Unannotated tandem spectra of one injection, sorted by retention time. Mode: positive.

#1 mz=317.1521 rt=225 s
{'126.088','5' | '149.059','15' | '180.101','100' | '181.104','6' | '204.032','8' | '206.048','14' | '224.059','7' | '240.052','5' | '303.173','13' | '317.149','7'}

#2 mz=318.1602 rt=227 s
{'120.076','4' | '126.088','9' | '180.101','100' | '181.105','7' | '206.047','20' | '224.059','17' | '225.059','4' | '242.066','9' | '293.182','3' | '305.184','4'}

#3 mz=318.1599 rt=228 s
{'83.083','7' | '149.061','3' | '150.064','5' | '180.102','100' | '181.104','14' | '206.050','31' | '207.052','4' | '224.055','9' | '242.068','19' | '303.172','6'}

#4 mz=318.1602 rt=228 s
{'126.090','11' | '148.071','4' | '180.102','100' | '181.103','7' | '206.048','8' | '224.059','19' | '242.069','9' | '303.254','4' | '305.188','11' | '318.161','8'}

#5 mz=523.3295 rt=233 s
{'139.105','8' | '180.102','100' | '181.109','21' | '231.149','35' | '305.185','56' | '306.190','15' | '396.234','8' | '506.342','8' | '521.305','26' | '523.328','15'}

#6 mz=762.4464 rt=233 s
{'180.102','21' | '305.187','4' | '345.182','10' | '357.281','6' | '367.158','5' | '369.170','6' | '444.290','5' | '470.266','100' | '471.267','31' | '472.262','5'}

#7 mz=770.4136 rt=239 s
{'180.102','17' | '301.156','100' | '302.160','15' | '303.166','14' | '379.112','15' | '381.259','46' | '480.246','39' | '482.272','24' | '645.332','17' | '770.411','16'}

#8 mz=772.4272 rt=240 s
{'180.103','12' | '301.155','100' | '302.159','22' | '359.197','7' | '371.258','14' | '389.272','8' | '480.249','72' | '481.252','21' | '484.280','27' | '485.287','20'}

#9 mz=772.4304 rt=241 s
{'180.097','22' | '301.155','100' | '302.161','22' | '381.132','12' | '437.198','14' | '480.248','90' | '481.255','20' | '484.281','55' | '485.291','27' | '772.425','19'}

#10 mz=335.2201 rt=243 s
{'135.112','5' | '149.060','4' | '150.063','3' | '159.020','3' | '195.148','3' | '199.112','4' | '242.087','4' | '252.127','4' | '333.203','10' | '335.221','100'}

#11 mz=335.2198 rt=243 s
{'149.133','3' | '183.122','2' | '262.235','2' | '267.059','1' | '275.203','2' | '297.065','2' | '299.107','2' | '316.231','2' | '332.742','2' | '335.221','100'}

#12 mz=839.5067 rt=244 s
{'180.103','43' | '194.117','36' | '257.166','92' | '303.166','57' | '305.183','31' | '445.331','65' | '446.336','29' | '535.332','29' | '547.323','100' | '549.342','39'}

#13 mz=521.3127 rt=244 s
{'180.102','19' | '214.110','6' | '229.133','100' | '230.135','10' | '413.231','8' | '467.266','9' | '495.265','8' | '518.354','12' | '519.323','19' | '521.319','19'}

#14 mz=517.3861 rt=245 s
{'151.117','4' | '229.141','4' | '295.144','5' | '431.244','4' | '461.972','4' | '467.274','4' | '484.285','4' | '515.294','5' | '515.365','28' | '517.386','100'}

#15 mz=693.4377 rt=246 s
{'347.199','9' | '381.126','12' | '381.224','14' | '382.133','13' | '389.199','9' | '398.159','10' | '621.419','19' | '635.278','10' | '691.396','17' | '693.438','100'}

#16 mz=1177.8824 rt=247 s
{'339.269','5' | '357.279','100' | '358.283','25' | '359.286','3' | '375.290','24' | '376.292','7' | '767.581','6' | '785.592','85' | '786.596','43' | '787.598','12'}

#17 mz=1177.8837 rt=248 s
{'339.269','5' | '357.280','100' | '358.283','25' | '375.290','26' | '376.293','6' | '767.583','7' | '768.587','3' | '785.593','93' | '786.596','48' | '787.601','13'}

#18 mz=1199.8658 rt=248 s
{'413.267','11' | '415.283','100' | '416.286','23' | '417.288','3' | '433.294','9' | '608.423','3' | '805.555','4' | '807.574','94' | '808.578','49' | '809.580','13'}

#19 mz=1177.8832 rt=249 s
{'357.280','99' | '358.283','24' | '375.290','26' | '376.293','6' | '767.579','7' | '783.577','15' | '784.581','9' | '785.592','100' | '786.596','52' | '787.598','14'}

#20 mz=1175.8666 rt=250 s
{'355.266','8' | '357.279','100' | '358.282','23' | '373.273','15' | '375.289','32' | '783.578','59' | '784.579','30' | '785.590','64' | '786.595','34' | '787.599','10'}

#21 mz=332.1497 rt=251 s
{'105.031','7' | '149.058','100' | '150.061','10' | '179.000','2' | '197.009','1' | '267.053','1'}

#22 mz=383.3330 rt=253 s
{'93.065','10' | '161.130','10' | '199.148','9' | '329.284','9' | '355.338','9' | '363.301','10' | '365.325','51' | '381.132','100' | '381.259','13' | '383.333','94'}

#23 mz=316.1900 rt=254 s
{'86.093','10' | '127.109','9' | '135.041','25' | '149.058','100' | '150.062','15' | '194.154','7' | '223.061','13' | '225.040','8' | '245.225','8' | '316.192','85'}

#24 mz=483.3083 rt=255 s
{'105.033','5' | '149.058','5' | '241.191','5' | '253.108','5' | '333.230','8' | '334.277','6' | '383.292','6' | '481.300','8' | '481.323','7' | '483.312','100'}

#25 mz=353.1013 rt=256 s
{'95.014','6' | '193.127','6' | '233.081','100' | '234.079','13' | '255.246','6' | '279.148','5' | '279.230','6' | '351.218','5' | '351.330','6' | '353.103','58'}

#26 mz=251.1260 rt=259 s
{'133.100','7' | '139.111','11' | '188.077','9' | '190.097','8' | '203.054','8' | '218.129','10' | '231.125','11' | '234.129','11' | '239.179','9' | '251.127','100'}

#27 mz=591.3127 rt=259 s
{'180.096','22' | '199.131','12' | '261.228','8' | '301.155','100' | '302.151','11' | '303.170','22' | '336.181','9' | '565.306','9' | '588.384','12' | '589.367','14'}

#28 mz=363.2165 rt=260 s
{'223.100','38' | '234.073','39' | '261.101','48' | '271.188','42' | '294.058','39' | '301.154','47' | '316.893','36' | '346.228','45' | '353.197','39' | '361.242','100'}

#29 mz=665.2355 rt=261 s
{'122.094','11' | '155.103','12' | '235.797','11' | '250.144','11' | '313.127','10' | '337.103','75' | '351.124','100' | '352.125','37' | '592.347','11' | '663.411','20'}

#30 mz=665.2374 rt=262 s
{'333.215','8' | '337.107','100' | '338.107','25' | '350.368','9' | '351.121','98' | '351.290','8' | '352.124','18' | '367.163','8' | '663.432','9' | '663.488','11'}

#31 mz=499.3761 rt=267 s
{'213.008','3' | '234.052','4' | '325.092','3' | '341.164','4' | '385.316','4' | '469.370','6' | '496.312','4' | '497.302','9' | '497.374','16' | '499.375','100'}

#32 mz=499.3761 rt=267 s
{'313.273','2' | '344.176','2' | '415.309','2' | '428.339','2' | '469.333','2' | '469.372','4' | '497.290','2' | '497.331','5' | '497.363','14' | '499.376','100'}

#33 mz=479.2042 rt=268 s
{'129.130','9' | '165.089','57' | '308.296','14' | '339.286','17' | '408.731','9' | '415.355','10' | '443.357','19' | '477.261','14' | '477.315','18' | '479.202','100'}

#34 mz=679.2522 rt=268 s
{'335.218','3' | '337.106','100' | '337.204','2' | '338.108','21' | '339.108','3' | '365.135','59' | '366.140','10' | '676.410','3' | '676.878','2' | '677.389','2'}

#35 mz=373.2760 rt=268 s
{'97.063','16' | '109.060','30' | '123.114','9' | '209.156','13' | '235.172','8' | '313.181','8' | '337.243','8' | '355.270','17' | '371.270','9' | '373.273','100'}

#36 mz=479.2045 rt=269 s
{'123.114','14' | '149.095','12' | '165.095','30' | '229.151','13' | '423.330','12' | '444.357','12' | '458.368','12' | '477.268','33' | '477.324','16' | '479.207','100'}

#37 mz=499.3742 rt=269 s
{'240.095','7' | '267.029','7' | '281.068','9' | '295.079','11' | '309.149','7' | '362.127','7' | '447.304','7' | '461.678','8' | '497.350','25' | '499.380','100'}

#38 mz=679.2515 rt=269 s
{'335.216','2' | '337.105','100' | '337.207','2' | '338.107','21' | '339.107','2' | '365.137','48' | '366.140','10' | '367.141','2' | '676.393','3' | '676.898','1'}

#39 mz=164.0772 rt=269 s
{'105.029','100' | '106.034','6' | '164.074','20'}

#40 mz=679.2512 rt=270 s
{'87.041','2' | '133.082','5' | '221.134','2' | '337.105','100' | '338.107','23' | '365.138','70' | '366.142','17' | '676.387','3' | '676.424','2' | '676.907','2'}

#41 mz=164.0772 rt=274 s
{'77.031','2' | '78.035','1' | '91.043','1' | '95.044','1' | '105.031','100' | '106.032','4' | '107.035','2' | '164.077','39'}

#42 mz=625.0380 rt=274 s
{'133.084','2' | '144.075','2' | '177.112','2' | '477.989','2' | '540.007','4' | '558.014','2' | '622.029','100' | '623.032','20' | '623.377','3' | '625.034','12'}

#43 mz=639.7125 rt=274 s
{'133.083','12' | '166.089','21' | '177.110','12' | '297.165','20' | '365.138','51' | '366.142','21' | '637.365','14' | '637.720','27' | '638.050','20' | '639.710','100'}

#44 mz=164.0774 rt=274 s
{'92.054','3' | '105.030','100' | '106.035','15' | '107.034','2' | '164.078','47'}

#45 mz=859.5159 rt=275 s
{'89.058','2' | '133.084','4' | '166.089','2' | '210.120','2' | '247.206','2' | '451.231','2' | '856.502','3' | '857.036','18' | '857.538','21' | '859.512','100'}

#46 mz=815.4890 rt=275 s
{'89.055','3' | '133.084','6' | '166.090','3' | '177.110','4' | '188.101','4' | '291.233','3' | '812.475','3' | '813.008','26' | '813.511','20' | '815.487','100'}

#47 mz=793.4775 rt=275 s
{'89.056','3' | '133.083','7' | '177.111','5' | '247.206','3' | '291.229','4' | '455.224','4' | '782.497','2' | '790.996','26' | '791.494','23' | '793.472','100'}

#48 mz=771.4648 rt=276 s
{'89.056','4' | '133.082','6' | '166.091','2' | '177.111','5' | '221.138','3' | '291.232','4' | '768.460','2' | '768.984','32' | '769.483','24' | '771.460','100'}

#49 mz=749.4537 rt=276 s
{'89.055','4' | '133.084','7' | '177.112','6' | '221.138','4' | '291.231','5' | '495.253','3' | '746.442','3' | '746.968','30' | '747.471','23' | '749.447','100'}

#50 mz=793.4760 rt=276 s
{'89.057','4' | '133.084','11' | '144.075','3' | '177.109','5' | '188.103','4' | '291.230','4' | '365.136','5' | '790.995','30' | '791.497','26' | '793.471','100'}

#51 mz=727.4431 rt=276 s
{'89.056','3' | '133.084','7' | '177.111','5' | '221.136','3' | '247.205','4' | '291.233','7' | '716.438','3' | '724.956','27' | '725.456','21' | '727.433','100'}

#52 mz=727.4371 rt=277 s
{'89.056','3' | '133.083','6' | '177.112','3' | '247.204','4' | '291.232','5' | '451.230','2' | '716.447','3' | '724.955','22' | '725.458','20' | '727.435','100'}

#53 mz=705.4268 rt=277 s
{'133.084','7' | '163.074','4' | '177.111','4' | '221.139','3' | '291.234','3' | '365.136','100' | '366.139','21' | '702.943','22' | '703.444','18' | '705.421','94'}

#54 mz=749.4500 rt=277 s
{'133.084','7' | '166.089','3' | '210.119','3' | '221.142','3' | '291.234','3' | '738.450','3' | '746.438','3' | '746.969','28' | '747.473','26' | '749.447','100'}

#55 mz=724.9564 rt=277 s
{'89.056','19' | '133.083','39' | '177.113','24' | '247.204','12' | '291.231','18' | '407.201','12' | '716.451','13' | '722.481','22' | '722.978','16' | '724.955','100'}

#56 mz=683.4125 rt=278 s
{'89.056','3' | '133.084','6' | '177.111','6' | '188.103','2' | '221.139','2' | '247.207','4' | '291.232','4' | '680.930','22' | '681.431','16' | '683.408','100'}

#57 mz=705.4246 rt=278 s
{'89.056','3' | '133.084','7' | '144.074','3' | '177.112','4' | '291.232','2' | '365.137','6' | '694.433','3' | '702.943','28' | '703.445','20' | '705.421','100'}

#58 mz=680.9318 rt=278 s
{'89.056','25' | '133.084','28' | '177.111','27' | '247.206','21' | '291.231','15' | '365.136','28' | '672.419','17' | '678.455','18' | '678.959','14' | '680.931','100'}

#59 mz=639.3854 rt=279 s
{'89.057','4' | '133.084','7' | '166.089','2' | '177.111','4' | '291.230','4' | '628.390','4' | '628.893','3' | '636.903','16' | '637.409','16' | '639.383','100'}

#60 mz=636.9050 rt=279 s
{'89.057','15' | '133.083','33' | '144.075','12' | '166.091','15' | '177.113','21' | '247.203','13' | '291.232','18' | '628.894','17' | '634.423','15' | '636.902','100'}

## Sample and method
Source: Homo sapiens
Acquired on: maXis
Study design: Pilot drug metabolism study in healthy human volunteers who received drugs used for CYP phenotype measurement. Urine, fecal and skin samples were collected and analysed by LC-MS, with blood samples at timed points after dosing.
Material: feces
Clinical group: healthy
Dataset: DrugMetabolism
